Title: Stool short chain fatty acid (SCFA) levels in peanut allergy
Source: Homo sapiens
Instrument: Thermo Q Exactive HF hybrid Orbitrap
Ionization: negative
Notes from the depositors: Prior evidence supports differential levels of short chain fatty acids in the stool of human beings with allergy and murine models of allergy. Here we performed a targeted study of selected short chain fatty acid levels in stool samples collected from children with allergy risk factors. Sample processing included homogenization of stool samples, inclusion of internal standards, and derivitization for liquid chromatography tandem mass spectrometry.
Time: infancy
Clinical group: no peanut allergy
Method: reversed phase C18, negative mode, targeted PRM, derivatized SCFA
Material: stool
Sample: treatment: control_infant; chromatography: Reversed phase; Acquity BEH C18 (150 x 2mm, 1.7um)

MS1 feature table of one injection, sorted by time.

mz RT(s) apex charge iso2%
323.993 330 2.1e4 - -
394.938 330 1.7e4 - -
328.032 330 1.5e4 - -
404.967 330 1.5e4 - -
378.006 330 1.3e4 - -
160.913 330 8.8e3 - -
330.987 330 8.8e3 - -
229.108 330 8.5e3 - -
218.934 330 8.3e3 - -
315.964 330 7.9e3 - -
406.036 330 7.4e3 - -
222.911 330 6.3e3 - -
288.901 330 6.0e3 - -
213.077 330 5.6e3 - -
485.120 330 2.7e4 - -
332.001 330 2.1e4 - -
325.962 330 2.0e4 - -
325.993 330 1.9e4 - -
344.027 330 1.6e4 - -
255.922 330 1.4e4 - -
331.995 330 1.3e4 - -
396.935 330 1.2e4 - -
348.933 330 1.1e4 - -
180.084 330 1.1e4 - -
396.020 330 1.1e4 - -
393.981 330 1.0e4 - -
364.996 330 9.3e3 - -
308.029 330 8.2e3 - -
350.930 330 7.4e3 - -
408.025 330 6.8e3 - -
390.902 330 6.5e3 - -
189.076 330 5.5e3 - -
358.962 330 2.5e4 - -
350.014 330 2.1e4 - -
414.996 330 2.1e4 - -
284.024 330 2.0e4 - -
399.988 330 1.4e4 - -
386.043 330 1.1e4 - -
464.978 330 1.1e4 - -
342.004 330 1.1e4 - -
386.907 330 1.0e4 - -
244.897 330 9.5e3 - -
223.060 330 9.2e3 - -
406.048 330 8.1e3 - -
428.030 330 7.1e3 - -
379.922 330 6.3e3 - -
269.906 330 5.8e3 - -
226.110 330 5.7e3 - -
324.954 330 2.0e4 - -
210.088 330 1.2e4 - -
366.995 330 1.1e4 - -
426.949 330 9.6e3 - -
288.061 330 8.2e3 - -
417.925 330 7.9e3 - -
412.005 330 7.3e3 - -
327.988 330 7.1e3 - -
227.053 330 6.7e3 - -
390.032 330 6.4e3 - -
369.999 330 6.4e3 - -
284.886 330 5.6e3 - -
182.921 331 1.5e4 - -
290.874 331 8.8e3 - -
360.959 331 7.4e3 - -
352.011 331 7.2e3 - -
309.045 331 1.7e4 - -
166.926 331 1.3e4 - -
422.014 331 1.2e4 - -
235.992 331 7.2e3 - -
236.912 331 6.8e3 - -
179.902 331 6.2e3 - -
194.988 331 5.4e3 - -
234.934 331 5.3e3 - -
235.861 331 1.1e4 - -
369.906 331 8.4e3 - -
176.900 331 7.0e3 - -
207.878 331 6.3e3 - -
364.077 332 7.9e3 - -
204.966 332 7.8e3 - -
161.893 332 6.2e3 - -
216.937 332 1.7e4 - -
211.097 332 1.2e4 - -
366.172 332 1.0e4 - -
424.819 332 7.6e3 - -
268.921 332 6.5e3 - -
301.935 332 6.1e3 - -
228.903 332 1.9e4 - -
460.029 332 1.1e4 - -
190.014 332 9.8e3 - -
163.897 332 8.9e3 - -
267.887 332 8.8e3 - -
365.889 332 8.8e3 - -
219.931 332 7.8e3 - -
317.892 332 7.8e3 - -
343.894 332 7.3e3 - -
166.907 332 7.0e3 - -
199.002 332 6.1e3 - -
463.896 332 5.9e3 - -
229.937 332 5.7e3 - -
164.035 333 8.3e3 - -
286.912 333 8.2e3 - -
227.092 333 6.3e3 - -
392.952 333 1.0e4 - -
236.759 333 7.7e3 - -
217.021 333 6.6e3 - -
171.019 333 6.6e3 - -
280.927 333 1.4e4 - -
160.914 333 1.0e4 - -
196.921 333 7.0e3 - -
155.045 333 6.9e3 - -
314.935 333 6.6e3 - -
324.964 333 9.8e3 - -
297.153 333 6.8e3 - -
201.906 333 6.2e3 - -
164.046 333 6.2e3 - -
200.129 333 6.1e3 - -
231.087 333 5.6e3 - -
304.907 334 1.2e4 - -
197.807 334 7.4e3 - -
180.812 334 6.7e3 - -
375.844 334 6.4e3 - -
218.015 334 2.8e4 - -
279.938 334 1.4e4 - -
492.120 334 7.8e3 - -
306.904 334 7.4e3 - -
207.984 334 5.9e3 - -
181.038 334 2.6e4 - -
201.076 334 8.9e3 - -
267.924 334 8.2e3 - -
191.930 334 6.3e3 - -
180.812 334 5.8e3 - -
236.936 334 5.8e3 - -
277.940 334 2.3e4 - -
294.035 334 1.1e4 - -
168.948 334 8.6e3 - -
182.047 334 7.3e3 - -
488.829 334 6.8e3 - -
269.049 334 5.7e3 - -
193.926 334 5.4e3 - -
276.057 335 1.4e4 - -
278.018 335 9.7e3 - -
327.001 335 5.6e3 - -
195.060 335 6.6e3 - -
255.951 335 6.1e3 - -
168.923 335 5.8e3 - -
336.972 335 1.3e4 - -
166.926 335 1.3e4 - -
279.110 335 9.1e3 - -
235.861 335 8.7e3 - -
187.061 335 6.3e3 - -
336.061 335 6.1e3 - -
335.982 336 1.7e4 - -
337.980 336 1.3e4 - -
239.080 336 8.7e3 - -
189.076 336 8.2e3 - -
374.059 336 7.0e3 - -
345.902 336 6.6e3 - -
172.929 336 6.4e3 - -
198.885 336 6.3e3 - -
390.875 336 6.3e3 - -
283.947 336 6.0e3 - -
222.983 336 5.8e3 - -
334.974 336 2.0e4 - -
191.931 336 6.6e3 - -
350.030 336 6.0e3 - -
379.072 336 6.5e3 - -
383.006 336 6.3e3 - -
174.996 337 1.5e4 - -
382.021 337 1.2e4 - -
350.040 337 7.5e3 - -
375.844 337 7.1e3 - -
295.882 337 5.8e3 - -
310.021 337 2.0e4 - -
342.032 337 1.3e4 - -
388.038 337 1.3e4 - -
179.999 337 9.3e3 - -
253.060 337 7.3e3 - -
216.909 337 5.9e3 - -
234.052 337 5.7e3 - -
337.041 337 1.1e4 - -
312.018 337 6.7e3 - -
220.924 337 6.7e3 - -
201.906 337 6.1e3 - -
160.913 338 8.6e3 - -
400.910 338 8.1e3 - -
180.812 338 6.7e3 - -
190.014 338 6.3e3 - -
153.932 338 6.0e3 - -
167.836 338 1.5e4 - -
296.890 338 1.2e4 - -
323.901 338 9.5e3 - -
369.861 338 7.2e3 - -
424.819 338 6.1e3 - -
350.859 338 5.6e3 - -
191.930 339 7.3e3 - -
163.039 339 5.8e3 - -
237.924 339 5.3e3 - -
174.914 339 1.5e4 - -
161.893 339 7.5e3 - -
208.983 339 6.5e3 - -
329.137 339 2.7e4 - -
375.143 339 1.9e4 - -
268.113 339 1.7e4 - -
257.819 339 1.2e4 - -
182.921 339 1.0e4 - -
283.065 339 9.8e3 - -
438.874 339 6.1e3 - -
166.907 339 5.7e3 - -
272.881 339 5.3e3 - -
265.094 339 2.7e4 - -
162.912 339 7.1e3 - -
383.852 339 7.0e3 - -
219.862 339 6.6e3 - -
417.926 339 6.4e3 - -
225.062 339 5.7e3 - -
242.875 339 5.7e3 - -
266.910 339 5.5e3 - -
284.886 339 5.3e3 - -
268.094 340 1.7e4 - -
210.937 340 8.1e3 - -
191.931 340 7.2e3 - -
171.831 340 6.4e3 - -
170.833 340 6.1e3 - -
171.019 340 5.7e3 - -
295.905 340 5.6e3 - -
384.894 340 6.9e3 - -
365.889 340 9.0e3 - -
189.870 340 8.2e3 - -
257.103 340 6.8e3 - -
197.807 341 5.9e3 - -
401.926 341 9.1e3 - -
168.919 341 7.7e3 - -
201.932 341 7.7e3 - -
388.874 341 7.3e3 - -
261.892 341 7.1e3 - -
238.890 341 8.5e3 - -
179.902 341 7.3e3 - -
187.061 341 6.5e3 - -
345.864 341 5.9e3 - -
179.034 342 9.4e3 - -
244.985 342 6.9e3 - -
387.876 342 6.4e3 - -
244.898 342 5.7e3 - -
182.921 342 8.9e3 - -
160.915 342 8.4e3 - -
437.849 342 8.1e3 - -
328.079 342 8.1e3 - -
187.097 342 1.4e4 - -
235.861 342 1.1e4 - -
235.990 342 8.7e3 - -
220.913 343 1.4e4 - -
180.813 343 1.0e4 - -
168.948 343 9.0e3 - -
342.095 343 8.3e3 - -
284.925 343 7.1e3 - -
301.935 343 7.1e3 - -
296.089 343 1.3e4 - -
260.006 343 9.8e3 - -
180.929 343 9.8e3 - -
333.051 343 8.8e3 - -
399.957 343 1.4e4 - -
254.906 343 9.0e3 - -
207.051 343 8.6e3 - -
325.907 343 6.9e3 - -
402.899 344 1.7e4 - -
292.987 344 1.3e4 - -
210.983 344 9.8e3 - -
297.001 344 9.2e3 - -
298.888 344 9.1e3 - -
158.892 344 8.1e3 - -
317.951 344 1.5e4 - -
328.143 344 1.2e4 - -
390.902 344 1.2e4 - -
180.912 344 9.9e3 - -
308.916 344 1.9e4 - -
324.943 344 9.6e3 - -
297.962 344 2.1e4 - -
229.971 344 1.9e4 - -
288.953 344 1.7e4 - -
384.885 344 1.2e4 - -
203.327 345 2.3e4 - -
372.996 345 2.2e4 - -
362.941 345 1.8e4 - -
432.140 345 1.3e4 - -
265.094 345 2.5e4 - -
410.989 345 2.2e4 - -
248.909 345 2.2e4 - -
297.978 345 1.9e4 - -
298.943 345 1.9e4 - -
230.900 345 1.8e4 - -
179.065 345 1.7e4 - -
154.014 345 1.7e4 - -
433.133 345 1.7e4 - -
327.974 345 1.6e4 - -
224.913 345 1.5e4 - -
154.946 345 1.2e4 - -
322.914 345 2.8e4 - -
308.038 345 1.4e4 - -
477.974 345 2.7e4 - -
153.063 345 2.1e4 - -
323.938 345 2.1e4 - -
155.873 345 1.8e4 - -
194.776 345 1.8e4 - -
197.812 345 1.5e4 - -
291.951 346 1.7e4 - -
196.343 346 1.4e4 - -
293.038 346 1.3e4 - -
185.406 346 1.3e4 - -
178.061 346 2.4e4 - -
329.155 346 2.3e4 - -
407.991 346 2.1e4 - -
399.957 346 2.0e4 - -
394.891 346 2.7e4 - -
300.977 346 2.6e4 - -
293.982 346 2.6e4 - -
188.224 346 2.4e4 - -
303.995 346 2.4e4 - -
191.108 346 2.4e4 - -
326.136 346 2.3e4 - -
396.938 346 2.2e4 - -
445.052 346 1.9e4 - -
444.034 346 1.7e4 - -
474.955 347 2.7e4 - -
193.049 347 2.7e4 - -
282.110 347 2.7e4 - -
180.923 347 2.6e4 - -
162.019 347 2.5e4 - -
297.001 347 2.1e4 - -
426.102 347 2.0e4 - -
270.073 347 2.0e4 - -
332.922 347 1.9e4 - -
181.080 347 1.9e4 - -
428.109 347 1.9e4 - -
309.054 347 1.8e4 - -
300.997 347 1.8e4 - -
174.914 347 1.7e4 - -
447.053 347 1.6e4 - -
316.887 347 1.3e4 - -
232.989 347 2.8e4 - -
310.105 347 2.5e4 - -
294.943 347 2.4e4 - -
224.921 347 1.7e4 - -
193.341 347 1.4e4 - -
427.096 348 2.3e4 - -
178.061 348 2.1e4 - -
330.095 348 1.8e4 - -
157.086 348 1.8e4 - -
181.937 348 2.3e4 - -
176.817 348 2.2e4 - -
175.968 348 2.4e4 - -
396.051 348 2.2e4 - -
369.977 348 2.3e4 - -
320.886 348 1.7e4 - -
172.097 348 1.7e4 - -
182.896 348 1.6e4 - -
320.919 348 1.5e4 - -
291.884 349 1.9e4 - -
317.951 349 1.7e4 - -
229.874 349 1.6e4 - -
244.948 349 1.1e4 - -
180.929 349 1.1e4 - -
233.947 349 2.1e4 - -
199.899 349 1.8e4 - -
154.898 349 1.8e4 - -
174.996 349 1.6e4 - -
179.902 349 1.2e4 - -
390.902 349 9.3e3 - -
330.948 349 1.7e4 - -
273.918 349 1.4e4 - -
313.124 349 1.4e4 - -
216.937 349 2.2e4 - -
322.904 349 2.1e4 - -
248.887 349 1.9e4 - -
283.914 349 1.6e4 - -
402.899 349 1.4e4 - -
322.887 349 1.2e4 - -
249.935 349 9.8e3 - -
180.812 349 9.0e3 - -
316.906 350 2.0e4 - -
311.935 350 1.6e4 - -
150.946 350 1.5e4 - -
433.871 350 1.5e4 - -
229.972 350 1.5e4 - -
429.860 350 1.4e4 - -
396.882 350 1.3e4 - -
235.861 350 1.2e4 - -
222.886 350 1.2e4 - -
317.892 350 1.1e4 - -
156.894 350 1.1e4 - -
399.920 350 1.1e4 - -
160.913 350 9.9e3 - -
159.964 350 9.5e3 - -
293.949 350 9.1e3 - -
396.891 350 1.8e4 - -
257.919 350 1.8e4 - -
174.914 350 1.6e4 - -
342.948 350 1.4e4 - -
188.887 350 1.2e4 - -
186.939 350 1.1e4 - -
294.885 350 1.0e4 - -
222.088 350 2.0e4 - -
